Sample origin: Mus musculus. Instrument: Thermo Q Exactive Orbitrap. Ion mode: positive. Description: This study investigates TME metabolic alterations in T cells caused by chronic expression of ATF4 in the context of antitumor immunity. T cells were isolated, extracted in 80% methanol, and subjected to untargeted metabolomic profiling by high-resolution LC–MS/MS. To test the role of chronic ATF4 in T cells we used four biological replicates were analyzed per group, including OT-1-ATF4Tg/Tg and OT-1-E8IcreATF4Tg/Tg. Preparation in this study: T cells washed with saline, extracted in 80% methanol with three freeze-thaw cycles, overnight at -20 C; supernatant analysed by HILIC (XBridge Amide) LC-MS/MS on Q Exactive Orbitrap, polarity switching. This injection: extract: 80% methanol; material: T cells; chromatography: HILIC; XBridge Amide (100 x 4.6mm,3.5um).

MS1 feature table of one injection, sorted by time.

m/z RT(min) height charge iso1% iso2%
451.962 8.78 4.8e4 - - -
132.113 8.78 3.1e4 - - -
294.202 8.78 2.7e4 - - -
114.128 8.78 2.5e4 - - -
261.123 8.78 2.1e4 - - -
159.100 8.78 1.9e4 - - -
116.066 8.81 2.7e5 - - -
116.056 8.81 9.2e4 - - -
116.085 8.81 7.3e4 - - -
426.037 8.81 5.2e4 - - -
503.144 8.81 3.6e4 - - -
364.903 8.81 3.6e4 - - -
410.062 8.81 3.5e4 - - -
220.108 8.81 2.4e4 - - -
112.076 8.81 2.3e4 - - -
201.933 8.84 2.6e5 - - -
116.076 8.84 1.8e5 - - -
174.123 8.84 1.4e5 - - -
248.149 8.84 9.7e4 - - -
116.078 8.84 6.1e4 - - -
395.410 8.84 6.1e4 - - -
116.037 8.84 5.0e4 - - -
116.104 8.84 4.6e4 - - -
255.065 8.84 3.8e4 - - -
120.102 8.84 3.0e4 - - -
294.154 8.84 3.0e4 - - -
239.087 8.84 2.9e4 - - -
201.061 8.84 2.0e4 - - -
299.232 8.84 1.9e4 - - -
137.046 8.84 1.9e4 - - -
198.123 8.84 1.6e4 - - -
231.133 8.87 3.9e5 1 12 -
191.982 8.87 2.3e5 - - -
154.026 8.87 5.8e4 - - -
274.105 8.87 3.7e4 - - -
205.068 8.87 3.6e4 - - -
105.070 8.87 1.7e4 - - -
116.066 8.90 4.0e5 - - -
116.067 8.90 3.0e5 - - -
160.034 8.90 2.7e5 - - -
193.980 8.90 3.0e4 - - -
216.001 8.90 2.8e4 - - -
251.150 8.90 2.1e4 - - -
175.119 8.90 2.0e4 - - -
198.209 8.93 2.5e5 2 28 -
206.966 8.93 1.3e5 - - -
222.940 8.93 1.0e5 - - -
146.160 8.93 7.6e4 - - -
155.081 8.93 7.0e4 - - -
190.992 8.93 5.0e4 - - -
258.011 8.93 2.2e4 - - -
261.144 8.93 2.2e4 - - -
249.940 8.93 2.1e4 - - -
233.967 8.93 1.8e4 - - -
255.170 8.93 1.6e4 - - -
132.097 8.96 2.0e5 - - -
127.050 8.96 1.5e5 - - -
243.170 8.96 6.6e4 - - -
116.062 8.96 5.2e4 - - -
153.102 8.96 4.8e4 - - -
298.096 8.96 2.4e4 - - -
186.168 8.96 2.0e4 - - -
206.027 8.96 1.9e4 - - -
229.154 8.98 4.8e5 - - -
247.057 8.98 1.3e5 - - -
89.071 8.98 1.2e5 - - -
141.102 8.98 5.2e4 - - -
245.128 8.98 2.9e4 - - -
155.154 8.98 2.4e4 - - -
306.129 8.98 2.0e4 - - -
106.068 8.98 1.9e4 - - -
236.139 8.98 1.7e4 - - -
146.185 8.98 1.6e4 - - -
189.134 9.01 2.5e5 - - -
215.139 9.01 1.5e5 1 13 -
118.122 9.01 1.4e5 - - -
288.074 9.01 1.0e5 - - -
158.092 9.01 6.2e4 - - -
106.046 9.01 3.5e4 - - -
206.048 9.01 2.9e4 - - -
431.386 9.01 2.3e4 - - -
210.087 9.01 2.0e4 - - -
198.149 9.01 2.0e4 - - -
156.138 9.01 1.9e4 - - -
91.095 9.01 1.9e4 - - -
257.233 9.01 1.9e4 - - -
160.108 9.01 1.7e4 - - -
156.149 9.01 1.7e4 - - -
132.077 9.01 1.7e4 - - -
142.122 9.01 1.6e4 - - -
186.149 9.04 1.3e5 - - -
165.113 9.04 2.2e4 - - -
233.078 9.04 1.9e4 - - -
164.128 9.04 1.8e4 - - -
118.083 9.07 6.1e4 - - -
114.893 9.07 4.6e4 - - -
166.079 9.07 3.9e4 - - -
166.079 9.07 2.7e4 - - -
147.171 9.07 2.5e4 - - -
196.133 9.07 2.0e4 - - -
152.082 9.07 1.6e4 - - -
176.139 9.10 8.6e4 - - -
204.134 9.10 5.3e4 - - -
96.928 9.10 2.4e4 - - -
168.092 9.10 1.7e4 - - -
213.113 9.10 1.7e4 - - -
180.113 9.10 1.6e4 - - -
170.129 9.10 1.6e4 - - -
434.312 9.13 2.2e5 - - -
78.956 9.13 1.7e5 - - -
218.943 9.13 1.5e5 - - -
285.217 9.13 1.4e5 1 18 -
223.165 9.13 7.9e4 - - -
241.154 9.13 7.9e4 - - -
414.214 9.13 7.0e4 - - -
106.082 9.13 5.8e4 - - -
132.119 9.13 5.0e4 - - -
269.186 9.13 3.1e4 - - -
62.982 9.13 2.9e4 - - -
106.081 9.13 2.7e4 - - -
166.093 9.13 2.5e4 - - -
187.144 9.13 2.4e4 - - -
170.854 9.13 2.4e4 - - -
137.943 9.13 2.3e4 - - -
237.978 9.13 2.2e4 - - -
180.987 9.13 2.1e4 - - -
178.873 9.13 2.0e4 - - -
184.181 9.13 2.0e4 - - -
300.945 9.13 1.6e4 - - -
106.090 9.16 6.5e4 - - -
231.143 9.16 6.2e4 - - -
234.917 9.16 4.8e4 - - -
166.950 9.16 3.9e4 - - -
327.263 9.16 3.2e4 - - -
449.348 9.16 2.5e4 - - -
89.083 9.16 2.1e4 - - -
157.170 9.16 1.9e4 - - -
129.074 9.16 1.6e4 - - -
217.104 9.18 2.2e4 - - -
124.076 9.18 1.6e4 - - -
117.102 9.21 7.5e4 - - -
106.089 9.21 6.7e4 - - -
106.091 9.21 2.7e4 - - -
106.099 9.21 1.7e4 - - -
244.922 9.24 2.2e4 - - -
75.063 9.24 1.7e4 - - -
146.019 9.27 1.3e5 - - -
128.068 9.27 7.7e4 - - -
108.090 9.27 4.2e4 - - -
144.042 9.27 3.8e4 - - -
107.083 9.27 3.4e4 - - -
138.919 9.27 3.0e4 - - -
224.139 9.27 1.9e4 - - -
191.081 9.27 1.7e4 - - -
271.201 9.30 1.6e5 1 15 -
481.337 9.30 5.5e4 - - -
257.186 9.30 5.3e4 - - -
161.993 9.30 2.3e4 - - -
132.088 9.30 2.1e4 - - -
94.930 9.33 1.6e5 - - -
310.113 9.33 3.7e4 - - -
152.888 9.33 3.1e4 - - -
222.005 9.33 2.6e4 - - -
200.894 9.33 2.2e4 - - -
203.102 9.33 2.0e4 - - -
103.050 9.33 1.6e4 - - -
227.081 9.33 1.5e4 - - -
104.992 9.36 4.0e5 - - -
393.285 9.36 2.8e5 - - -
160.901 9.36 2.3e5 - - -
112.896 9.36 1.8e5 - - -
144.927 9.36 1.7e5 - - -
202.969 9.36 1.4e5 - - -
176.875 9.36 9.1e4 - - -
122.945 9.36 7.6e4 - - -
128.954 9.36 5.9e4 - - -
104.118 9.36 3.8e4 - - -
162.899 9.36 3.0e4 - - -
104.094 9.36 3.0e4 - - -
220.941 9.36 2.3e4 - - -
106.971 9.36 2.3e4 - - -
104.099 9.36 2.1e4 - - -
96.922 9.39 1.7e5 - - -
479.358 9.39 1.4e5 1 24 -
186.995 9.39 7.6e4 - - -
98.919 9.39 5.0e4 - - -
118.092 9.39 4.1e4 - - -
195.076 9.39 2.6e4 - - -
135.003 9.39 2.5e4 - - -
82.945 9.39 2.2e4 - - -
140.001 9.39 2.1e4 - - -
121.974 9.39 2.1e4 - - -
99.092 9.39 1.7e4 - - -
154.880 9.39 1.7e4 - - -
136.914 9.39 1.6e4 - - -
147.055 9.39 1.6e4 - - -
132.119 9.41 5.2e4 - - -
126.091 9.41 1.9e4 - - -
251.150 9.41 1.7e4 - - -
350.101 9.44 6.4e4 - - -
